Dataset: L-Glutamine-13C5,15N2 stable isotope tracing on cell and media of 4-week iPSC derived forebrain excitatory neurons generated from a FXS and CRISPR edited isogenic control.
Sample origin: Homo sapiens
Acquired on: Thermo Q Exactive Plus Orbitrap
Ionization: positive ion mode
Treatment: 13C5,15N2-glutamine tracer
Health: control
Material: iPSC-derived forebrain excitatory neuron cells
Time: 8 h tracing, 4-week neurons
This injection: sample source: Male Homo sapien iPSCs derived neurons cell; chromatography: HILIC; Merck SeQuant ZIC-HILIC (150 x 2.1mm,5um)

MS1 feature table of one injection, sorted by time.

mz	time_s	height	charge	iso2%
308.170	249	1.2e5	-	-
170.129	249	4.1e4	-	-
119.090	249	4.0e4	-	-
135.117	249	3.7e4	-	-
410.138	250	3.1e5	1	-
216.160	250	7.6e4	-	-
189.114	250	6.6e4	-	-
187.144	250	5.0e4	-	-
207.124	250	4.9e4	-	-
168.102	250	4.5e4	-	-
74.061	252	7.1e5	-	-
269.100	252	7.1e4	-	-
272.121	252	6.8e4	-	-
183.088	252	6.7e4	-	-
163.112	252	5.7e4	-	-
479.192	252	5.4e4	-	-
128.144	252	5.1e4	-	-
126.128	252	4.7e4	-	-
115.123	253	6.0e5	-	-
164.067	253	2.4e5	-	-
185.129	253	4.6e4	-	-
152.107	253	3.8e4	-	-
228.087	255	2.9e5	-	-
159.092	255	5.9e4	-	-
274.055	255	5.7e4	-	-
130.050	255	5.0e4	-	-
120.102	255	4.9e4	-	-
134.027	256	1.8e5	-	-
545.096	256	7.6e4	-	-
265.155	256	7.1e4	-	-
76.281	256	6.3e4	-	-
335.026	256	5.6e4	-	-
155.107	256	4.9e4	-	-
136.112	256	4.5e4	-	-
295.034	258	2.4e5	-	-
289.026	258	8.5e4	-	-
311.007	258	7.9e4	-	-
516.213	258	5.7e4	-	-
218.103	258	4.9e4	-	-
402.126	259	3.3e5	1	-
313.129	259	1.3e5	-	-
503.194	259	1.0e5	-	-
161.092	259	7.9e4	-	-
232.108	259	7.1e4	-	-
501.132	259	6.3e4	-	-
265.023	259	5.8e4	-	-
252.067	259	5.8e4	-	-
127.062	259	5.6e4	-	-
663.454	259	5.5e4	-	-
186.222	259	5.0e4	-	-
195.088	259	4.5e4	-	-
112.087	260	6.9e5	-	-
567.078	260	1.1e5	-	-
264.082	260	1.1e5	-	-
287.114	260	9.6e4	-	-
140.126	260	8.0e4	-	-
296.127	260	6.6e4	-	-
273.051	262	6.0e5	-	-
481.212	262	5.3e5	1	-
261.135	262	2.3e5	-	-
189.066	262	2.0e5	-	-
220.128	262	1.8e5	-	-
151.098	262	1.8e5	-	-
203.111	262	1.5e5	-	-
264.144	262	1.1e5	-	-
134.118	262	1.0e5	-	-
221.092	262	9.7e4	-	-
523.114	262	9.3e4	-	-
212.055	262	7.7e4	-	-
327.106	262	7.4e4	-	-
257.041	262	7.2e4	-	-
165.102	262	6.7e4	-	-
204.134	262	6.5e4	-	-
583.052	262	6.4e4	-	-
268.177	262	4.4e4	-	-
166.050	263	3.9e5	-	-
159.077	263	3.1e5	-	-
416.373	263	1.4e5	-	-
288.098	263	1.1e5	-	-
622.166	263	1.0e5	-	-
484.139	263	8.5e4	-	-
506.121	263	8.4e4	-	-
292.139	263	6.5e4	-	-
669.125	263	6.2e4	-	-
84.064	263	6.1e4	-	-
167.155	263	5.8e4	-	-
105.074	263	4.9e4	-	-
90.056	265	3.5e5	-	-
600.184	265	1.9e5	-	-
148.039	265	1.6e5	-	-
246.114	265	1.3e5	-	-
162.076	265	1.0e5	-	-
647.142	265	9.1e4	-	-
132.066	265	8.0e4	-	-
309.227	265	7.0e4	-	-
291.101	265	5.4e4	-	-
596.150	265	4.9e4	-	-
159.100	265	4.8e4	-	-
184.097	266	5.6e5	1	-
88.113	266	2.9e5	-	-
462.130	266	2.0e5	-	-
227.085	266	1.9e5	-	-
221.116	266	1.7e5	-	-
324.092	266	1.3e5	-	-
252.090	266	1.1e5	-	-
173.129	266	1.0e5	-	-
625.161	266	9.7e4	-	-
160.097	266	9.2e4	-	-
138.091	266	7.6e4	-	-
555.236	266	7.0e4	-	-
156.066	266	6.8e4	-	-
182.056	266	6.4e4	-	-
192.102	266	5.8e4	-	-
243.124	266	5.1e4	-	-
585.259	268	1.8e5	1	-
369.149	268	1.3e5	-	-
310.147	268	8.7e4	-	-
209.103	268	6.9e4	-	-
206.067	268	6.6e4	-	-
156.150	268	5.7e4	-	-
909.257	268	4.8e4	-	-
428.275	269	1.4e5	-	-
312.105	269	1.2e5	-	-
168.138	269	9.9e4	-	-
180.138	269	9.5e4	-	-
109.040	269	7.6e4	-	-
76.076	269	7.3e4	-	-
226.108	269	6.2e4	-	-
207.124	269	5.8e4	-	-
383.217	269	5.8e4	-	-
264.123	270	2.2e5	-	-
282.134	270	1.3e5	-	-
267.077	270	9.7e4	-	-
258.074	270	9.3e4	-	-
172.170	270	8.0e4	-	-
162.039	270	6.1e4	-	-
244.118	270	5.6e4	-	-
178.109	270	4.8e4	-	-
397.080	272	2.3e5	-	-
353.098	272	2.0e5	-	-
237.091	272	1.3e5	-	-
204.123	272	1.1e5	-	-
356.125	272	9.5e4	-	-
220.097	272	8.6e4	-	-
204.087	272	7.5e4	-	-
122.097	272	7.5e4	-	-
97.992	272	6.4e4	-	-
157.170	272	4.7e4	-	-
96.081	273	4.5e5	-	-
146.118	273	3.9e5	-	-
353.094	273	2.6e5	-	-
539.227	273	1.8e5	-	-
182.165	273	1.5e5	-	-
219.077	273	1.3e5	-	-
192.052	273	1.3e5	-	-
161.046	273	1.0e5	-	-
94.046	273	6.6e4	-	-
87.100	273	6.0e4	-	-
311.124	275	1.3e5	-	-
186.076	275	8.9e4	-	-
328.296	275	6.6e4	-	-
236.164	275	5.2e4	-	-
284.197	276	1.3e5	-	-
727.208	276	1.3e5	-	-
88.278	276	9.3e4	-	-
173.092	276	8.6e4	-	-
279.093	276	8.3e4	-	-
139.098	276	7.4e4	-	-
85.071	276	6.7e4	-	-
127.051	276	5.9e4	-	-
391.072	278	5.5e5	1	-
331.109	278	2.6e5	-	-
128.053	278	1.6e5	-	-
263.121	278	1.3e5	-	-
749.188	278	9.7e4	-	-
105.050	278	9.5e4	-	-
195.088	278	9.2e4	-	-
328.079	278	8.2e4	-	-
370.154	278	7.6e4	-	-
250.129	278	6.0e4	-	-
117.085	278	5.6e4	-	-
245.150	278	5.4e4	-	-
258.170	279	4.2e5	-	-
372.103	279	2.1e5	-	-
549.248	279	1.6e5	-	-
510.168	279	1.5e5	-	-
260.072	279	1.2e5	-	-
724.210	279	9.8e4	-	-
244.098	280	4.6e5	-	-
230.079	280	1.5e5	-	-
702.230	280	1.4e5	-	-
124.112	280	1.0e5	-	-
231.077	280	8.7e4	-	-
340.259	280	7.4e4	-	-
237.086	282	7.6e5	-	-
218.139	282	5.6e5	-	-
345.087	282	3.3e5	-	-
353.139	282	3.1e5	-	-
114.038	282	2.8e5	-	-
356.115	282	2.7e5	-	-
184.181	282	2.3e5	-	-
251.160	282	2.2e5	-	-
561.209	282	1.6e5	-	-
168.069	282	8.3e4	-	-
104.037	282	7.9e4	-	-
89.108	282	7.8e4	-	-
212.074	282	6.2e4	-	-
209.096	283	6.0e5	-	-
488.186	283	4.1e5	-	-
432.112	283	4.0e5	-	-
182.081	283	3.8e5	-	-
331.147	283	2.2e5	-	-
82.034	283	1.7e5	-	-
120.076	285	7.4e5	-	-
86.097	285	6.7e5	-	-
158.081	285	2.7e5	-	-
174.059	285	1.5e5	-	-
140.038	285	1.5e5	-	-
565.183	285	9.7e4	-	-
121.078	286	6.0e5	-	-
387.194	286	5.4e5	-	-
162.092	286	5.3e5	-	-
328.155	286	3.7e5	-	-
132.081	286	2.1e5	-	-
148.087	286	1.8e5	-	-
176.092	286	1.7e5	-	-
101.108	286	1.6e5	-	-
238.090	286	1.6e5	-	-
82.066	286	1.4e5	-	-
73.085	286	9.7e4	-	-
262.108	288	5.8e5	-	-
505.243	288	5.3e5	-	-
328.123	288	4.7e5	-	-
105.070	288	4.4e5	-	-
238.071	288	3.4e5	-	-
192.102	288	2.9e5	-	-
102.047	288	2.6e5	-	-
121.065	288	2.5e5	-	-
629.273	288	2.3e5	-	-
93.070	288	1.9e5	-	-
328.119	289	5.0e5	-	-
161.107	289	3.4e5	-	-
148.076	289	3.2e5	-	-
77.039	289	2.4e5	-	-
163.098	289	2.2e5	-	-
354.136	289	2.2e5	-	-
120.089	290	3.9e5	-	-
166.062	290	2.1e5	-	-
166.017	290	2.1e5	-	-
179.093	290	1.5e5	-	-
168.090	292	7.6e5	-	-
166.070	292	4.5e5	-	-
294.118	292	4.4e5	-	-
120.071	292	4.0e5	-	-
330.016	292	4.0e5	-	-
294.187	292	3.5e5	-	-
166.066	292	2.4e5	-	-
120.091	292	2.4e5	-	-
120.095	292	2.3e5	-	-
120.038	292	2.0e5	-	-
98.983	292	2.0e5	-	-
120.066	292	1.7e5	-	-
73.028	292	1.2e5	-	-
119.073	293	3.2e5	-	-
399.140	293	2.9e5	-	-
274.108	293	2.4e5	-	-
131.086	293	1.5e5	-	-
515.264	295	4.9e5	-	-
77.833	295	2.6e5	-	-
330.086	296	6.0e5	-	-
73.538	296	5.4e5	-	-
542.151	296	2.3e5	-	-
302.124	296	2.3e5	-	-
114.055	296	1.7e5	-	-
397.131	296	1.5e5	-	-
84.056	296	1.0e5	-	-
280.139	297	6.8e5	-	-
320.151	297	6.6e5	-	-
276.132	297	6.2e5	-	-
398.129	297	5.6e5	-	-
988.164	297	4.2e5	-	-
595.289	297	2.7e5	-	-
319.154	297	2.0e5	-	-
163.098	297	2.0e5	-	-
213.094	297	1.5e5	-	-
294.132	299	7.2e5	-	-
138.049	299	6.1e5	-	-
564.180	299	3.3e5	-	-
249.153	299	3.1e5	-	-
212.128	299	2.7e5	-	-
195.123	299	2.2e5	-	-
212.090	299	2.1e5	-	-
681.094	299	1.9e5	-	-
139.087	299	1.7e5	-	-
98.060	299	1.2e5	-	-
466.098	300	6.8e5	-	-
82.514	300	5.3e5	-	-
98.984	300	4.0e5	-	-
73.234	300	3.1e5	-	-
141.102	300	2.2e5	-	-
253.122	300	2.1e5	-	-
172.133	300	2.0e5	-	-
155.154	300	1.9e5	-	-
85.028	300	1.4e5	-	-
214.144	302	6.3e5	-	-
198.113	302	2.6e5	-	-
110.060	302	2.3e5	-	-
372.132	302	1.4e5	-	-
157.097	302	1.3e5	-	-
123.067	302	1.1e5	-	-
82.066	302	1.0e5	-	-
294.123	303	5.1e5	-	-
330.021	303	4.9e5	-	-
139.098	303	4.4e5	-	-
294.182	303	3.8e5	-	-
138.043	303	2.7e5	-	-
293.993	303	2.5e5	-	-
262.129	303	1.7e5	-	-
130.123	303	1.1e5	-	-
172.097	305	2.4e5	-	-
142.123	305	2.2e5	-	-
164.038	305	1.9e5	-	-
138.066	305	1.9e5	-	-
133.099	305	1.9e5	-	-
131.163	305	1.8e5	-	-
100.022	305	1.5e5	-	-
241.126	305	1.3e5	-	-
416.373	305	9.8e4	-	-
112.051	306	5.4e5	-	-
293.171	306	4.3e5	-	-
582.138	306	3.4e5	-	-
126.055	306	3.0e5	-	-
214.065	306	2.1e5	-	-
102.055	306	1.2e5	-	-
170.094	307	5.1e5	-	-
236.113	307	2.6e5	-	-
109.076	307	2.4e5	-	-
146.027	307	2.2e5	-	-
309.090	307	1.8e5	-	-
106.053	307	1.2e5	-	-
400.244	307	7.2e4	-	-
210.113	309	7.5e5	-	-
267.174	309	4.0e5	-	-
137.065	309	2.4e5	-	-
179.064	309	1.9e5	-	-
134.060	309	1.8e5	-	-
650.238	309	1.5e5	-	-
294.187	309	1.5e5	-	-
278.248	309	1.3e5	-	-
89.071	309	8.1e4	-	-
123.041	310	4.7e5	-	-
207.107	310	1.1e5	-	-
158.081	310	1.0e5	-	-
180.087	310	9.2e4	-	-
279.093	310	8.9e4	-	-
148.087	310	7.5e4	-	-
113.048	310	5.5e4	-	-
162.022	312	7.5e5	-	-
269.080	312	4.5e5	-	-
283.042	312	2.7e5	-	-
509.218	312	2.7e5	1	-
275.067	312	1.7e5	-	-
140.038	312	1.3e5	-	-
284.197	312	1.3e5	-	-
275.106	313	4.9e5	-	-
190.108	313	3.5e5	-	-
94.066	313	2.4e5	-	-
168.138	313	1.3e5	-	-
384.180	313	1.0e5	-	-
224.129	313	1.0e5	-	-
122.097	313	1.0e5	-	-
283.122	313	9.9e4	-	-
138.055	313	8.4e4	-	-
241.085	313	7.9e4	-	-
112.095	313	7.8e4	-	-
353.210	314	7.4e5	-	-
332.110	314	5.6e5	-	-
335.106	314	4.8e5	1	-
175.087	314	4.0e5	-	-
192.066	314	3.8e5	-	-
585.259	314	2.4e5	-	-
374.023	314	2.2e5	-	-
159.028	314	2.0e5	-	-
149.082	314	2.0e5	-	-
320.134	314	1.9e5	-	-
228.098	314	1.6e5	-	-
176.066	314	1.6e5	-	-
100.051	314	1.5e5	-	-
196.095	314	1.3e5	-	-
527.224	314	1.1e5	-	-
182.093	314	8.6e4	-	-
161.092	314	8.5e4	-	-
334.093	316	3.8e5	-	-
276.090	316	3.6e5	-	-
251.160	316	3.1e5	-	-
156.077	316	2.8e5	-	-
136.076	316	2.5e5	-	-
162.076	316	2.4e5	-	-
206.048	316	2.2e5	-	-
371.145	316	1.7e5	-	-
